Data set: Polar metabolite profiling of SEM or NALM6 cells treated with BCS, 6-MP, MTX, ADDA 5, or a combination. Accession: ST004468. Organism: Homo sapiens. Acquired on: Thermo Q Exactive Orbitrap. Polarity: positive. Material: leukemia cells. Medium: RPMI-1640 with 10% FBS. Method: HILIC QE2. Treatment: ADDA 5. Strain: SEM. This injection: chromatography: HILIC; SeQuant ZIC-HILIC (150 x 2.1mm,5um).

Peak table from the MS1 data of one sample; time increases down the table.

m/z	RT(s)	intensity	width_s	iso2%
124.024	438	1.8e5	10	-
447.135	438	1.7e5	6	-
248.113	438	1.5e5	12	-
75.076	439	1.6e6	13	-
271.092	439	1.6e6	15	-
125.071	439	1.1e6	18	-
243.097	439	9.0e5	21	-
160.133	439	4.7e5	24	-
272.087	439	4.5e5	15	-
215.103	439	3.7e5	19	-
292.150	439	3.7e5	9	-
268.092	439	3.6e5	19	-
304.150	439	3.2e5	6	-
504.071	439	3.1e5	10	-
258.108	439	2.9e5	15	-
275.123	439	2.9e5	18	-
296.087	439	2.8e5	10	-
227.103	439	2.5e5	18	-
272.124	439	2.4e5	12	-
187.108	439	2.3e5	9	-
253.118	439	2.0e5	9	-
123.067	439	2.0e5	7	-
194.104	439	2.0e5	9	-
235.108	439	1.9e5	7	-
286.139	439	1.8e5	16	-
276.119	439	1.7e5	10	-
169.097	439	1.7e5	9	-
195.077	442	1.7e6	13	-
454.055	442	1.5e6	10	-
201.087	442	1.5e6	21	-
149.071	442	1.4e6	15	-
525.146	442	1.2e6	10	-
359.108	442	1.1e6	18	-
452.075	442	1.1e6	12	-
199.071	442	1.1e6	12	-
361.124	442	1.1e6	12	-
415.080	442	1.1e6	12	-
415.098	442	1.0e6	13	-
371.054	442	1.0e6	10	-
286.103	442	9.3e5	13	-
386.119	442	9.2e5	18	-
121.040	442	8.0e5	7	-
328.077	442	7.8e5	12	-
227.066	442	7.8e5	13	-
313.066	442	7.5e5	12	-
385.087	442	7.1e5	12	-
340.114	442	7.1e5	19	-
186.040	442	6.5e5	12	-
357.092	442	6.4e5	13	-
341.097	442	6.3e5	15	-
308.097	442	6.2e5	16	-
331.113	442	6.1e5	16	-
241.082	442	6.1e5	18	-
310.067	442	5.9e5	10	-
297.069	442	5.6e5	15	-
274.080	442	5.6e5	7	-
329.097	442	5.6e5	19	-
190.108	442	5.4e5	16	-
171.040	442	5.4e5	9	-
343.113	442	5.4e5	18	-
111.055	442	5.3e5	15	-
328.113	442	4.9e5	19	-
375.103	442	4.9e5	15	-
441.161	442	4.7e5	12	-
417.113	442	4.4e5	15	-
299.087	442	4.3e5	15	-
181.061	442	4.3e5	18	-
367.005	442	4.2e5	7	-
511.131	442	4.2e5	12	-
515.060	442	4.2e5	6	-
423.049	442	4.2e5	7	-
297.108	442	4.1e5	15	-
121.076	442	4.0e5	13	-
177.066	442	3.9e5	16	-
244.081	442	3.8e5	21	-
772.066	442	3.8e5	12	-
253.082	442	3.8e5	18	-
470.140	442	3.7e5	13	-
409.085	442	3.7e5	15	-
316.113	442	3.6e5	18	-
373.123	442	3.6e5	19	-
367.059	442	3.6e5	10	-
521.097	442	3.6e5	13	-
438.060	442	3.3e5	15	-
453.161	442	3.3e5	10	-
255.061	442	3.3e5	21	-
423.151	442	3.2e5	10	-
151.050	442	3.1e5	16	-
315.118	442	3.0e5	24	-
143.045	442	3.0e5	10	-
388.134	442	3.0e5	18	-
125.035	442	3.0e5	9	-
238.082	442	2.9e5	12	-
314.098	442	2.8e5	10	-
314.134	442	2.8e5	13	-
357.140	442	2.8e5	15	-
368.108	442	2.7e5	15	-
342.129	442	2.6e5	21	-
329.061	442	2.6e5	10	-
254.113	442	2.1e5	12	-
179.082	442	2.0e5	13	-
370.124	442	2.0e5	24	-
424.080	442	2.0e5	16	-
151.087	442	2.0e5	25	-
336.092	442	1.9e5	13	-
245.113	442	1.9e5	15	-
267.097	442	1.8e5	18	-
401.082	442	1.8e5	9	-
283.092	442	1.8e5	13	-
150.055	442	1.6e5	26	-
334.113	442	1.6e5	15	-
305.098	444	8.0e5	19	-
167.093	444	5.5e5	28	-
166.109	444	5.1e5	15	-
137.035	444	4.4e5	13	-
196.119	444	4.1e5	72	-
125.082	444	4.1e5	12	-
404.129	444	3.9e5	19	-
395.129	444	3.6e5	13	-
403.080	444	3.2e5	13	-
425.140	444	3.0e5	9	-
391.097	444	2.9e5	10	-
325.103	444	2.7e5	21	-
398.119	444	2.6e5	16	-
241.045	444	2.1e5	7	-
269.113	444	2.0e5	24	-
412.098	444	2.0e5	10	-
426.113	444	1.7e5	7	-
213.087	445	1.7e6	18	-
538.005	445	1.6e6	9	17
175.071	445	1.4e6	18	-
239.066	445	1.3e6	15	-
259.092	445	1.2e6	21	-
258.061	445	1.1e6	15	-
155.045	445	1.1e6	15	-
319.065	445	9.5e5	12	-
399.103	445	8.8e5	13	-
372.140	445	8.8e5	10	-
277.103	445	8.5e5	19	-
291.082	445	6.8e5	15	-
165.066	445	6.5e5	18	-
272.076	445	6.3e5	18	-
183.077	445	6.3e5	21	-
391.134	445	5.4e5	12	-
154.050	445	5.2e5	19	-
117.068	445	5.2e5	18	-
193.061	445	5.0e5	12	-
140.034	445	4.0e5	19	-
269.077	445	3.9e5	18	-
366.075	445	3.7e5	13	-
445.109	445	3.6e5	13	-
356.108	445	3.6e5	12	-
322.103	445	3.3e5	19	-
232.101	445	3.3e5	13	-
298.053	445	3.2e5	16	-
427.098	445	3.1e5	9	-
438.124	445	3.1e5	7	-
468.124	445	2.9e5	13	-
389.119	445	2.9e5	21	-
217.118	445	2.8e5	15	-
482.086	445	2.7e5	13	-
512.097	445	2.7e5	6	-
233.066	445	2.7e5	13	-
369.092	445	2.4e5	32	-
393.038	445	2.4e5	7	-
159.113	445	2.2e5	37	-
224.103	445	2.2e5	24	-
135.055	445	2.2e5	52	-
287.124	445	1.9e5	15	-
215.055	445	1.9e5	7	-
360.140	445	1.7e5	22	-
246.061	447	1.2e6	13	-
221.113	447	9.2e5	25	-
228.050	447	6.7e5	15	-
316.066	447	6.1e5	10	-
279.058	447	5.9e5	13	-
383.054	447	5.0e5	12	-
302.098	447	4.9e5	12	-
333.129	447	4.5e5	15	-
212.055	447	4.1e5	13	-
289.055	447	3.9e5	15	-
554.107	447	2.7e5	15	-
146.980	447	2.6e5	65	-
311.087	447	2.5e5	21	-
402.113	447	2.0e5	10	-
384.103	447	2.0e5	16	-
72.044	447	2.0e5	24	-
170.097	447	1.9e5	12	-
140.071	447	1.7e5	12	-
163.098	448	9.4e5	10	-
179.093	448	9.2e5	24	-
184.061	450	1.7e6	15	-
174.076	450	1.1e6	15	-
384.153	450	9.1e5	10	-
280.136	450	8.6e5	12	-
225.087	450	8.0e5	19	-
296.131	450	6.9e5	15	-
113.035	450	6.4e5	12	-
168.011	450	4.6e5	21	-
390.103	450	4.1e5	15	-
